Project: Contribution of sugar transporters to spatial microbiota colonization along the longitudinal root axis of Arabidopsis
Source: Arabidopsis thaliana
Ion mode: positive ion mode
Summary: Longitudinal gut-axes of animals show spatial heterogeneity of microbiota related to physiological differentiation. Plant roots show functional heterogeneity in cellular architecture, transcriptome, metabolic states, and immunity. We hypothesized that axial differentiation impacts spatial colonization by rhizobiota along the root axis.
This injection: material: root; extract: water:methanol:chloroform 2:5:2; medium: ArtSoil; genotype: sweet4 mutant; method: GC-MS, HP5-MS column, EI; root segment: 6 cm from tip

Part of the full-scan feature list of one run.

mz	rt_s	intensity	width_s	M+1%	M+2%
82.0	938	3.6e3	2	-	-
125.1	938	3.6e3	2	-	-
154.1	938	3.4e3	2	-	-
123.1	938	3.3e3	2	-	-
155.0	938	3.0e3	2	-	-
143.0	938	1.6e4	2	-	-
67.0	938	1.2e4	2	-	-
257.2	938	1.2e4	2	29	16
111.1	938	1.2e4	2	-	-
229.1	938	1.1e4	2	-	-
71.1	938	1.1e4	2	-	-
105.0	938	1.0e4	2	-	-
84.1	938	1.0e4	2	-	-
109.1	938	8.5e3	2	-	-
99.0	938	7.8e3	2	-	-
227.1	938	7.0e3	2	27	-
188.1	938	6.9e3	2	-	-
215.1	938	6.7e3	2	-	-
112.1	938	5.8e3	2	-	-
157.0	938	5.8e3	2	-	-
93.0	938	5.8e3	2	-	-
283.2	938	5.6e3	2	23	-
213.1	938	5.4e3	2	23	-
135.0	938	5.2e3	2	-	-
230.1	938	4.2e3	2	-	-
96.1	938	4.0e3	2	-	-
174.0	938	3.9e3	2	-	-
327.2	938	3.8e3	2	-	-
86.1	938	3.5e3	2	-	-
91.0	938	3.1e3	3	-	-
182.1	938	2.9e3	2	-	-
172.0	938	2.9e3	2	-	-
139.1	938	2.7e3	2	-	-
153.1	938	2.5e3	2	-	-
209.1	938	2.0e3	3	-	-
88.0	938	1.9e3	2	-	-
361.2	938	1.4e4	2	36	18
204.1	938	6.6e3	2	-	-
169.0	938	4.3e3	2	-	-
255.1	938	3.8e3	2	28	-
272.1	938	3.4e3	2	-	-
231.1	938	2.8e3	2	-	-
311.2	938	2.6e3	2	-	-
110.1	938	2.0e3	2	-	-
331.1	939	2.5e3	3	-	-
282.1	942	2.4e3	2	-	-
292.1	942	9.6e3	2	-	-
319.2	942	7.7e3	2	30	21
293.1	942	3.2e3	2	-	-
277.1	942	2.1e3	2	-	-
359.1	942	1.9e3	2	36	-
333.1	942	1.0e4	2	36	16
305.1	942	8.8e3	2	33	-
205.1	942	7.4e3	2	-	-
307.1	942	3.1e3	2	-	-
201.1	943	2.6e3	3	-	-
220.1	944	2.6e3	2	-	-
204.1	944	9.3e3	3	-	-
234.0	944	5.0e3	2	22	-
264.0	944	2.6e3	2	-	-
206.1	944	2.8e3	3	-	-
146.1	945	2.8e3	1	-	-
143.0	947	3.3e3	3	-	-
143.9	947	3.1e3	2	-	-
232.0	948	2.3e3	2	-	-
289.1	952	5.3e3	2	26	-
200.1	952	3.4e3	2	-	-
102.0	952	3.3e3	3	-	-
128.0	953	2.5e3	4	-	-
156.1	953	5.3e3	3	-	-
354.1	953	3.3e3	2	33	15
334.1	955	2.3e3	2	-	-
292.1	955	2.8e3	2	-	-
333.1	956	5.7e3	2	-	-
74.0	956	1.2e4	3	-	-
116.0	956	6.2e3	3	-	-
132.0	956	4.6e3	3	-	-
359.1	957	1.4e4	2	32	-
101.0	957	8.3e3	3	-	-
188.1	957	5.7e3	3	-	-
174.0	957	4.3e3	3	-	-
187.1	957	3.3e3	3	-	-
86.0	957	2.2e3	5	-	-
374.2	957	1.2e4	2	32	17
173.0	957	6.9e3	2	-	-
72.0	957	5.2e3	3	-	-
172.0	957	4.6e3	2	-	-
115.0	957	4.1e3	3	-	-
175.0	957	3.0e3	3	-	-
242.0	957	2.9e3	2	-	-
70.0	957	2.4e3	7	-	-
285.0	957	2.0e3	3	-	-
171.0	957	7.0e3	3	-	-
99.0	957	3.5e3	3	-	-
102.0	957	3.1e3	3	-	-
201.0	957	2.4e3	2	-	-
216.0	960	2.2e3	3	-	-
185.0	960	2.1e3	3	-	-
227.0	960	8.8e3	2	26	-
257.1	960	7.1e3	3	-	-
130.0	960	6.5e3	3	-	-
186.0	960	5.9e3	2	-	-
158.0	960	3.9e3	2	-	-
233.1	960	3.9e3	3	-	-
170.0	960	2.5e3	2	-	-
144.0	960	2.1e3	3	-	-
241.0	960	1.8e3	2	-	-
202.0	960	5.5e3	2	-	-
213.0	960	4.3e3	2	-	-
232.1	960	4.2e3	2	-	-
84.0	960	3.5e3	3	-	-
89.0	960	2.8e3	9	-	-
230.1	960	2.7e3	12	-	-
142.0	960	2.7e3	3	-	-
128.0	960	2.5e3	3	-	-
156.0	960	2.4e3	3	-	-
215.0	960	2.3e3	12	-	-
184.0	960	2.3e3	3	-	-
383.1	961	5.3e3	2	32	17
438.2	961	3.0e3	11	-	-
66.9	961	1.8e3	16	-	-
437.2	962	7.1e3	11	-	-
219.1	963	1.7e4	5	-	-
146.1	963	7.2e3	2	-	-
220.1	963	6.4e3	2	-	-
410.1	963	3.6e3	2	32	21
118.0	963	2.8e3	4	-	-
382.1	963	3.3e3	2	-	-
292.1	963	2.3e3	2	-	-
347.1	963	2.2e3	9	-	-
250.0	964	1.9e3	5	-	-
338.0	964	2.1e3	2	38	15
262.1	964	6.3e3	5	-	-
209.0	964	2.1e3	7	-	-
307.1	965	1.0e4	5	-	-
322.1	965	1.7e4	4	33	22
277.1	965	4.7e3	5	-	-
97.0	965	1.9e3	8	-	-
248.0	965	3.3e3	5	-	-
334.1	965	2.5e3	6	-	-
287.0	965	1.9e3	4	-	-
207.0	965	1.4e4	8	22	-
351.1	965	4.1e3	4	-	-
273.0	966	4.3e3	5	-	-
263.1	966	2.8e3	5	-	-
117.0	966	1.2e4	7	-	-
206.1	966	8.2e3	4	-	-
157.0	966	6.4e3	5	-	-
306.1	966	5.2e3	4	-	-
119.0	966	4.3e3	7	-	-
91.0	966	3.9e3	7	-	-
345.1	966	2.9e3	5	-	-
145.0	966	2.9e3	5	-	-
135.0	966	1.9e3	13	-	-
249.0	966	5.9e3	4	-	-
143.0	966	5.2e3	5	-	-
291.1	966	4.0e3	4	-	-
247.0	966	2.3e3	5	-	-
222.0	966	1.9e3	3	-	-
191.1	966	1.3e4	3	22	15
133.0	966	1.1e4	8	-	-
331.1	966	8.5e3	3	-	-
305.1	966	8.0e3	4	-	-
221.0	966	6.1e3	5	-	-
203.0	966	4.0e3	2	-	-
332.1	966	3.9e3	2	-	-
333.1	966	2.4e3	3	-	-
177.0	966	1.9e3	3	-	-
169.1	966	1.6e4	2	16	-
271.1	966	1.5e4	2	29	-
243.1	966	1.4e4	2	-	-
231.1	966	6.0e3	2	-	-
229.1	966	5.9e3	5	-	-
163.0	966	4.5e3	3	-	-
244.1	966	4.1e3	2	-	-
155.0	966	2.4e3	3	-	-
451.2	966	2.3e3	2	41	-
293.0	966	1.9e3	4	-	-
245.1	966	4.6e3	2	-	-
327.2	970	2.0e3	2	24	-
245.0	973	2.2e3	3	-	-
243.1	974	3.8e3	2	-	-
203.0	974	3.0e3	2	-	-
383.1	974	2.4e3	2	-	-
367.2	974	1.7e4	2	36	26
441.2	974	1.6e4	2	40	24
456.2	974	1.3e4	2	46	22
382.1	974	5.5e3	2	-	-
143.0	974	4.8e3	2	-	-
343.1	974	4.5e3	2	33	-
177.0	974	3.0e3	2	-	-
135.0	974	2.2e3	2	-	-
103.0	975	1.7e4	2	10	-
433.2	975	1.6e4	2	-	-
291.1	975	1.3e4	2	31	-
205.1	975	9.6e3	2	-	-
393.2	975	8.9e3	2	41	20
434.2	975	8.3e3	2	37	14
206.1	975	3.9e3	2	-	-
508.3	975	3.7e3	2	51	16
